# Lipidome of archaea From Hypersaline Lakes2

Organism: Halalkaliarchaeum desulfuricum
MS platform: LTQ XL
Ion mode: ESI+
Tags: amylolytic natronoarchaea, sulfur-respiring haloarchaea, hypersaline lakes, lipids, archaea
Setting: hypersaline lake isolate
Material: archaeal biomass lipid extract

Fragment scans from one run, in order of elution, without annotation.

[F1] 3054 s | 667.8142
++++ (>70%): 659.005
+++ (30-70%): 546.908, 656.982, 657.789, 659.712
++ (10-30%): 273.787, 341.852, 363.929, 547.533, 615.300, 648.249, 649.263, 649.995, 650.750

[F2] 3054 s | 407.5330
++++ (>70%): 360.421
++ (10-30%): 361.439

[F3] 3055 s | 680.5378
++++ (>70%): 663.456
+++ (30-70%): 672.374
++ (10-30%): 546.994
+ (<10%): 221.244, 251.882, 296.053, 377.069, 548.028, 628.379, 661.944, 664.454, 670.147, 671.380, 678.551

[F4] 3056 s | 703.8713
++++ (>70%): 695.338
+++ (30-70%): 694.184
++ (10-30%): 273.867, 568.913, 569.613, 651.302
+ (<10%): 177.203, 221.261, 229.840, 265.307, 378.045, 385.306, 399.757, 672.781

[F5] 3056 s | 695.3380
++++ (>70%): 568.891
+++ (30-70%): 221.266, 355.935, 672.187, 679.586
++ (10-30%): 177.195, 229.752, 282.197, 295.778, 421.421, 569.628, 651.371, 652.436, 673.006

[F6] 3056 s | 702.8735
++++ (>70%): 569.075, 695.201
+++ (30-70%): 273.769, 694.128
++ (10-30%): 177.200, 221.260, 229.741, 251.716, 265.205, 341.361, 355.965, 377.989, 385.240, 651.203

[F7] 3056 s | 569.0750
++++ (>70%): 560.681
+++ (30-70%): 177.221, 199.250, 221.251, 516.674, 525.115, 547.528
++ (10-30%): 133.155, 230.232, 309.240, 450.543, 463.907, 507.389, 546.774

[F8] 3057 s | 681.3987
++++ (>70%): 663.535
+++ (30-70%): 664.581, 672.186
++ (10-30%): 547.108, 671.221, 673.187
+ (<10%): 177.152, 221.050, 251.889, 265.078, 295.688, 377.073, 398.997, 650.260

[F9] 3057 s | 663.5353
++++ (>70%): 607.469
++ (10-30%): 551.476, 608.480
+ (<10%): 552.460

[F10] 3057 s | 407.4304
++++ (>70%): 360.374
++ (10-30%): 361.346
+ (<10%): 362.357

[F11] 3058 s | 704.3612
++++ (>70%): 694.949
+++ (30-70%): 694.007, 695.729
++ (10-30%): 221.200, 355.969, 568.866, 569.629, 651.162, 673.273
+ (<10%): 177.195, 229.843, 273.854, 341.268, 377.774

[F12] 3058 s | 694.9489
++++ (>70%): 569.207
+++ (30-70%): 355.963
++ (10-30%): 177.124, 221.271, 273.770, 326.407, 341.375, 377.954, 385.439, 650.449, 651.174, 672.144, 673.318, 679.471

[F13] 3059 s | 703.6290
++++ (>70%): 569.130, 694.122, 695.052
+++ (30-70%): 695.667
++ (10-30%): 177.193, 221.150, 251.792, 273.728, 356.015, 385.324, 399.810, 650.920, 673.285, 686.655

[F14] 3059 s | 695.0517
++++ (>70%): 568.920
+++ (30-70%): 177.194, 221.106, 273.804, 355.832, 569.751, 672.923
++ (10-30%): 229.777, 353.345, 385.420, 399.135, 560.735, 651.138, 679.323

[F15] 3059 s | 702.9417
++++ (>70%): 569.130
+++ (30-70%): 694.239, 695.225
++ (10-30%): 177.220, 221.140, 265.124, 295.680, 355.957, 377.822, 385.315, 400.030, 651.029, 651.823, 673.243

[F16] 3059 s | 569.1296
++++ (>70%): 251.748, 560.676
+++ (30-70%): 133.010, 177.114, 221.086, 273.845, 287.146, 546.831
++ (10-30%): 207.799, 221.930, 229.746, 317.681, 525.148, 547.811

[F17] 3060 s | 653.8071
++++ (>70%): 645.214
++ (10-30%): 327.868, 546.951, 547.700
+ (<10%): 221.132, 251.828, 329.287, 371.921, 394.043, 601.218, 623.255, 635.345, 636.635, 646.308

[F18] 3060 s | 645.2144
++++ (>70%): 546.852
++ (10-30%): 177.213, 229.812, 243.187, 251.787, 305.786, 327.249, 327.929, 329.302, 349.828, 371.763, 547.689, 600.969, 623.274

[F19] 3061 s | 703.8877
++++ (>70%): 694.217, 695.047
+++ (30-70%): 568.904, 569.685, 695.735
++ (10-30%): 177.229, 221.138, 229.832, 273.789, 356.100, 385.417, 651.305, 673.409, 685.803

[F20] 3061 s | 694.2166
++++ (>70%): 568.926
+++ (30-70%): 221.280, 251.732, 378.144, 399.663, 569.536
++ (10-30%): 265.254, 295.779, 353.314, 355.758, 650.429, 651.451, 672.265, 672.902

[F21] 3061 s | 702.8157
++++ (>70%): 569.161, 694.201
+++ (30-70%): 695.028
++ (10-30%): 177.227, 221.216, 229.788, 251.722, 265.172, 273.901, 355.783, 377.956, 385.389, 651.662, 673.283

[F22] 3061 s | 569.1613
++++ (>70%): 221.262, 229.847, 560.582
+++ (30-70%): 177.204, 265.069, 273.866, 502.929, 525.146, 546.984
++ (10-30%): 132.959, 327.333, 330.994, 406.403, 463.463

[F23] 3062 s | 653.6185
++++ (>70%): 644.987
+++ (30-70%): 547.176, 645.684
++ (10-30%): 327.823, 350.008, 601.141, 623.097, 636.695
+ (<10%): 221.210, 251.862, 273.751, 371.729, 548.207, 635.363

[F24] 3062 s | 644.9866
++++ (>70%): 547.033
+++ (30-70%): 327.817, 349.993
++ (10-30%): 177.098, 221.168, 265.106, 273.809, 285.311, 305.737, 329.242, 579.348, 601.098, 622.936, 633.604

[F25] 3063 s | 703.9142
++++ (>70%): 694.270
+++ (30-70%): 568.899, 695.085
++ (10-30%): 177.229, 221.248, 273.799, 356.015, 399.930, 569.582, 695.788
+ (<10%): 229.850, 378.113, 650.861, 651.698

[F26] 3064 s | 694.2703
++++ (>70%): 569.177
+++ (30-70%): 221.205, 650.218, 650.887
++ (10-30%): 223.206, 251.787, 265.320, 295.827, 317.840, 377.846, 383.282, 385.029, 550.808, 560.628

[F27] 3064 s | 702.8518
++++ (>70%): 569.122, 694.172
+++ (30-70%): 695.040
++ (10-30%): 221.111, 229.748, 251.769, 265.050, 355.939, 377.803, 400.064, 421.754, 650.297, 651.321, 673.245

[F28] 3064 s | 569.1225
++++ (>70%): 560.661
+++ (30-70%): 229.791, 265.174, 502.898, 524.752, 538.649
++ (10-30%): 177.091, 228.880, 295.737, 308.909, 353.384, 516.322, 546.956, 551.063

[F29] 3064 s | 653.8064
++++ (>70%): 645.011
+++ (30-70%): 645.682
++ (10-30%): 327.764, 546.974, 547.683, 601.148, 635.589, 636.684
+ (<10%): 251.794, 295.733, 329.176, 349.845, 371.770, 393.940

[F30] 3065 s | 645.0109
++++ (>70%): 547.024
+++ (30-70%): 251.790, 305.766, 327.821, 349.855, 601.034, 622.968
++ (10-30%): 177.141, 221.225, 309.169, 329.227, 371.806, 525.143, 538.238

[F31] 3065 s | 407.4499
++++ (>70%): 361.443
++ (10-30%): 405.937
+ (<10%): 295.277, 389.277, 390.319, 400.201

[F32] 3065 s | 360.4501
++++ (>70%): 302.683, 314.149, 343.064

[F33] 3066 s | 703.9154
++++ (>70%): 694.830
+++ (30-70%): 568.903, 694.017, 695.718
++ (10-30%): 221.265, 569.633
+ (<10%): 177.222, 229.878, 273.824, 355.785, 378.076, 650.790, 673.131, 686.382

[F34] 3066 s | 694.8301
++++ (>70%): 569.064
++ (10-30%): 177.138, 229.748, 265.174, 376.828, 421.764, 570.076, 650.350
+ (<10%): 199.193, 251.818, 317.864, 355.098, 547.333, 672.238

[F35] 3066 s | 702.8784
++++ (>70%): 694.178
+++ (30-70%): 569.120
++ (10-30%): 177.171, 221.223, 251.760, 273.807, 295.882, 377.769, 570.041, 650.237, 651.263, 672.879, 685.703, 695.206

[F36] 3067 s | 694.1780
++++ (>70%): 569.193
+++ (30-70%): 251.829, 273.839, 309.321, 377.066, 672.266
++ (10-30%): 207.944, 265.270, 355.113, 515.708, 560.263, 561.109, 649.993, 652.600

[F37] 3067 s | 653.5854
++++ (>70%): 645.152
++ (10-30%): 327.846, 349.923, 546.882, 547.578
+ (<10%): 221.132, 251.774, 295.830, 329.168, 371.719, 601.238, 623.096, 635.303, 636.463

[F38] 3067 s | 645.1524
++++ (>70%): 327.917, 546.821
+++ (30-70%): 221.179, 251.875, 305.710, 349.865, 371.860, 393.977, 547.566, 601.053, 623.026
++ (10-30%): 273.754, 329.266, 591.902

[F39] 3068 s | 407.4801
++++ (>70%): 360.388
++ (10-30%): 361.409
+ (<10%): 362.394

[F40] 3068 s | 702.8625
++++ (>70%): 694.227
+++ (30-70%): 568.864, 569.602, 695.229
++ (10-30%): 177.203, 221.152, 229.878, 265.187, 273.763, 650.889, 673.023
+ (<10%): 355.887, 377.882, 560.380

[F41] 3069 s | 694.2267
++++ (>70%): 569.011
+++ (30-70%): 354.830, 377.007
++ (10-30%): 251.852, 265.090, 308.972, 333.337, 378.075, 398.669, 552.133, 560.203, 647.295, 651.125, 672.306

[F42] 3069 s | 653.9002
++++ (>70%): 645.003
+++ (30-70%): 547.161, 645.652
++ (10-30%): 601.143, 623.224
+ (<10%): 221.224, 273.758, 327.793, 329.005, 349.978, 371.800, 548.170, 635.389, 636.505

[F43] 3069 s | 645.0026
++++ (>70%): 547.115
+++ (30-70%): 349.854, 623.111
++ (10-30%): 133.103, 221.237, 265.170, 273.781, 285.274, 306.010, 327.698, 328.745, 372.457, 415.690, 600.891

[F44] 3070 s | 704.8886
++++ (>70%): 694.193
+++ (30-70%): 694.982
++ (10-30%): 569.224, 695.731
+ (<10%): 177.157, 221.168, 229.823, 251.857, 273.838, 570.050, 651.708, 672.302, 685.693, 696.598

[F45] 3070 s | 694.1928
++++ (>70%): 569.180
++ (10-30%): 221.185, 229.769, 265.304, 273.707, 295.822, 339.206, 353.362, 354.675, 355.722, 377.019, 560.698, 650.380, 672.026

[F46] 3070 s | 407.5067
++++ (>70%): 360.364
++ (10-30%): 361.408

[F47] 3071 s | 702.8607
++++ (>70%): 694.233
+++ (30-70%): 569.095
++ (10-30%): 221.084, 229.761, 251.805, 295.875, 398.980, 672.192, 686.463, 695.166
+ (<10%): 177.174, 265.108, 649.911, 650.725

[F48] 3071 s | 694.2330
++++ (>70%): 569.106
++ (10-30%): 221.283, 265.247, 273.809, 295.343, 326.151, 354.747, 377.105, 383.183, 398.679, 515.081, 560.397, 640.960, 671.856

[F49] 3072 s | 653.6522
++++ (>70%): 645.179
++ (10-30%): 327.916, 371.908, 546.877, 547.680
+ (<10%): 295.819, 329.193, 349.917, 373.278, 601.247, 622.913, 635.554, 636.436, 637.290

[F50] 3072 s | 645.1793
++++ (>70%): 546.902
+++ (30-70%): 221.156, 273.730, 327.950, 349.709, 547.691, 601.135
++ (10-30%): 177.126, 251.834, 265.293, 285.309, 538.295, 622.979, 634.636

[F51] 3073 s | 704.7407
++++ (>70%): 694.224
+++ (30-70%): 695.222
++ (10-30%): 569.120
+ (<10%): 221.220, 229.816, 251.844, 265.285, 273.783, 383.364, 560.779, 570.066, 650.302, 672.703, 696.339

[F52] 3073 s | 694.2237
++++ (>70%): 569.127
+++ (30-70%): 672.218
++ (10-30%): 177.182, 229.745, 273.694, 376.927, 398.754, 650.048
+ (<10%): 265.255, 282.213, 295.737, 353.185, 651.027, 673.343

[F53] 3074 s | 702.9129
++++ (>70%): 694.249
+++ (30-70%): 569.201
++ (10-30%): 177.173, 221.280, 229.784, 251.931, 273.834, 650.368, 672.310, 695.314
+ (<10%): 339.204, 377.006, 673.274, 685.307

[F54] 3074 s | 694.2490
++++ (>70%): 569.024
++ (10-30%): 221.220, 229.860, 273.754, 309.139, 339.325, 355.019, 376.942, 516.029, 650.081, 672.033
+ (<10%): 223.277, 552.860, 650.949

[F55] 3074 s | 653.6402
++++ (>70%): 644.930
+++ (30-70%): 645.706
++ (10-30%): 350.035, 546.906, 547.619, 623.279, 635.352, 636.365, 637.384
+ (<10%): 251.909, 295.831, 327.768, 371.972, 600.983

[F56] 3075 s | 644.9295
++++ (>70%): 547.063
++ (10-30%): 177.229, 221.255, 229.837, 243.231, 285.290, 295.829, 305.883, 327.760, 349.830, 371.766, 393.771, 538.571, 601.130

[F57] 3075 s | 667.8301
++++ (>70%): 657.000, 657.725
+++ (30-70%): 650.295, 658.943
++ (10-30%): 547.153, 648.290, 649.276, 651.268, 659.665
+ (<10%): 221.218, 265.290, 273.776, 341.809, 524.791

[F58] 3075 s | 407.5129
++++ (>70%): 360.398

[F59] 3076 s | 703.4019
++++ (>70%): 694.282
+++ (30-70%): 569.166
++ (10-30%): 695.280
+ (<10%): 177.202, 221.221, 251.813, 339.401, 377.080, 398.928, 570.046, 650.160, 672.753, 685.577, 693.628

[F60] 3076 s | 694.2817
++++ (>70%): 569.152
++ (10-30%): 177.218, 199.222, 221.257, 251.894, 273.768, 309.347, 376.767, 383.225, 650.234, 672.089
+ (<10%): 229.792, 283.234, 400.028

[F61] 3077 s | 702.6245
++++ (>70%): 569.230, 694.213
++ (10-30%): 177.136, 221.248, 251.815, 273.837, 339.396, 376.982, 650.232, 672.353
+ (<10%): 295.681, 383.256, 651.266, 695.192

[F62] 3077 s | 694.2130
++++ (>70%): 568.916
+++ (30-70%): 273.752, 547.069, 650.206
++ (10-30%): 199.249, 243.223, 339.175, 376.826, 398.868, 508.866, 569.528, 574.818, 628.173, 672.087

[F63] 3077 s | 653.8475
++++ (>70%): 644.953
+++ (30-70%): 547.194, 645.674
++ (10-30%): 273.793, 327.937, 350.046, 601.143, 635.297, 636.410
+ (<10%): 221.184, 371.692, 548.076, 623.251, 637.416

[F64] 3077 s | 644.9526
++++ (>70%): 547.111
+++ (30-70%): 229.744, 265.148, 305.807, 327.888, 349.944
++ (10-30%): 221.175, 273.733, 282.327, 295.706, 329.167, 371.720, 538.109, 622.970

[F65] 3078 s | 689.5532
++++ (>70%): 681.292
+++ (30-70%): 568.858
++ (10-30%): 177.208, 221.146, 229.789, 273.827, 342.012, 357.323, 569.493, 637.170, 659.185, 671.302, 672.375, 680.605

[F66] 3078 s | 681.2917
++++ (>70%): 569.110
++ (10-30%): 251.800, 265.060, 273.821, 341.808, 357.305, 363.749, 397.075, 441.183, 524.854, 636.927, 647.145, 659.187, 670.311

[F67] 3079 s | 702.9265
++++ (>70%): 694.239
+++ (30-70%): 568.952
++ (10-30%): 569.592, 650.220, 695.224
+ (<10%): 229.810, 251.787, 273.767, 295.677, 339.361, 377.044, 383.353, 672.685, 685.702

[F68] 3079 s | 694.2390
++++ (>70%): 568.857
+++ (30-70%): 569.556, 649.990
++ (10-30%): 243.263, 265.302, 274.005, 295.904, 339.120, 376.959, 383.096, 398.806, 506.552, 560.480, 672.099

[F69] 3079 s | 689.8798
++++ (>70%): 569.100, 681.036
+++ (30-70%): 681.687
++ (10-30%): 229.832, 251.790, 265.195, 273.785, 342.073, 357.280, 363.947, 636.980, 637.699, 659.260, 672.794

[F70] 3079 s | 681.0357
++++ (>70%): 569.062
+++ (30-70%): 229.786, 273.943, 313.345, 363.793, 659.048
++ (10-30%): 177.225, 243.254, 319.838, 341.933, 357.169, 408.060, 495.752, 637.079

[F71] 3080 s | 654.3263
++++ (>70%): 645.188
++ (10-30%): 546.898, 547.589, 646.132
+ (<10%): 221.180, 251.925, 349.720, 373.256, 601.168, 623.193, 634.724, 635.557, 636.576, 637.435

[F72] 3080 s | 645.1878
++++ (>70%): 546.905
+++ (30-70%): 251.748, 349.761, 601.260
++ (10-30%): 177.144, 221.256, 265.276, 274.066, 327.907, 329.344, 524.951, 538.483, 547.746, 623.010

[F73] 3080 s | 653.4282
++++ (>70%): 645.174
+++ (30-70%): 547.051
++ (10-30%): 327.811, 371.928, 373.261, 601.206, 623.267, 634.713, 635.686
+ (<10%): 229.777, 251.810, 547.999, 636.485, 637.189

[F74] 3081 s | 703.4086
++++ (>70%): 694.223
++ (10-30%): 568.974, 569.602, 695.272
+ (<10%): 177.226, 221.189, 229.806, 265.230, 295.893, 354.826, 376.995, 650.189, 672.193, 685.761

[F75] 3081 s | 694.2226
++++ (>70%): 569.070
+++ (30-70%): 650.007
++ (10-30%): 177.188, 221.269, 251.781, 265.230, 273.715, 354.833, 383.174, 398.850, 671.982, 672.608
+ (<10%): 353.323, 376.985

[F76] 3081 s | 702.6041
++++ (>70%): 569.185, 693.987
+++ (30-70%): 694.842
++ (10-30%): 177.155, 221.222, 251.827, 265.236, 339.412, 376.989, 398.690, 570.231, 650.253, 672.215, 685.665

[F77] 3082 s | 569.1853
++++ (>70%): 265.137, 525.618, 547.395, 560.460, 561.182
+++ (30-70%): 133.113, 177.127, 229.893, 273.149, 273.952, 283.348, 339.321, 503.053, 524.981

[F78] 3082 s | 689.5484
++++ (>70%): 681.211
+++ (30-70%): 568.910, 569.740
++ (10-30%): 221.193, 273.835, 309.299, 341.788, 357.172, 364.231, 385.931, 637.207, 659.642, 672.310
+ (<10%): 407.986

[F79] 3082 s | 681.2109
++++ (>70%): 569.128
+++ (30-70%): 341.875, 659.085
++ (10-30%): 221.178, 282.346, 295.855, 319.949, 357.340, 364.027, 397.264, 406.018, 538.474, 637.091
+ (<10%): 229.786

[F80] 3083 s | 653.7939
++++ (>70%): 644.962
+++ (30-70%): 547.070, 645.644
++ (10-30%): 623.243, 634.865, 635.692
+ (<10%): 273.909, 285.326, 349.745, 373.401, 538.435, 548.072, 601.283, 633.876

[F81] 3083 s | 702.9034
++++ (>70%): 693.987
+++ (30-70%): 569.161, 694.712
++ (10-30%): 177.136, 221.209, 229.772, 295.845, 339.322, 376.931, 570.100, 650.213, 672.338
+ (<10%): 398.734, 651.259

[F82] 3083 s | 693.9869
++++ (>70%): 569.121
++ (10-30%): 229.758, 273.761, 354.937, 383.388, 398.755, 649.945
+ (<10%): 283.065, 326.371, 550.711, 573.624, 625.589, 628.105, 652.531

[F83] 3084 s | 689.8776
++++ (>70%): 569.133, 680.998
+++ (30-70%): 681.690
++ (10-30%): 177.187, 221.167, 251.812, 341.879, 357.387, 363.778, 385.811, 570.149, 636.936, 637.696, 659.261

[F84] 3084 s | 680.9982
++++ (>70%): 568.888
++ (10-30%): 177.141, 221.224, 229.737, 251.737, 319.792, 341.930, 357.414, 363.845, 407.823, 560.503, 569.539, 637.377, 659.076

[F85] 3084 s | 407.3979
++++ (>70%): 360.437

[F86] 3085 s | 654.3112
++++ (>70%): 644.990, 645.712
++ (10-30%): 547.100, 634.622, 635.453, 637.369
+ (<10%): 305.898, 327.702, 349.997, 371.999, 373.318, 601.959, 623.152, 636.282

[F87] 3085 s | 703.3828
++++ (>70%): 694.233
++ (10-30%): 568.934, 569.649, 695.313
+ (<10%): 229.893, 273.809, 339.358, 377.027, 383.370, 398.846, 649.904, 650.725, 672.299, 685.581

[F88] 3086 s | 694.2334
++++ (>70%): 568.918
++ (10-30%): 221.237, 229.965, 243.179, 265.197, 273.866, 309.358, 332.899, 354.695, 376.986, 546.944, 569.683, 650.359, 671.972

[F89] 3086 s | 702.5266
++++ (>70%): 694.230
+++ (30-70%): 569.032
++ (10-30%): 177.185, 221.219, 229.788, 273.814, 339.395, 377.002, 383.343, 569.666, 650.296, 672.838
+ (<10%): 398.823, 671.888

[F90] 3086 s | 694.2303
++++ (>70%): 569.130
+++ (30-70%): 650.135
++ (10-30%): 177.145, 207.792, 221.197, 251.820, 309.199, 354.835, 376.725, 464.040, 503.016, 525.144, 546.950, 569.990

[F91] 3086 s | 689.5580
++++ (>70%): 569.077, 680.980
+++ (30-70%): 681.656
++ (10-30%): 177.162, 221.149, 319.865, 341.948, 363.949, 386.002, 407.946, 636.961, 637.642, 659.302, 672.361
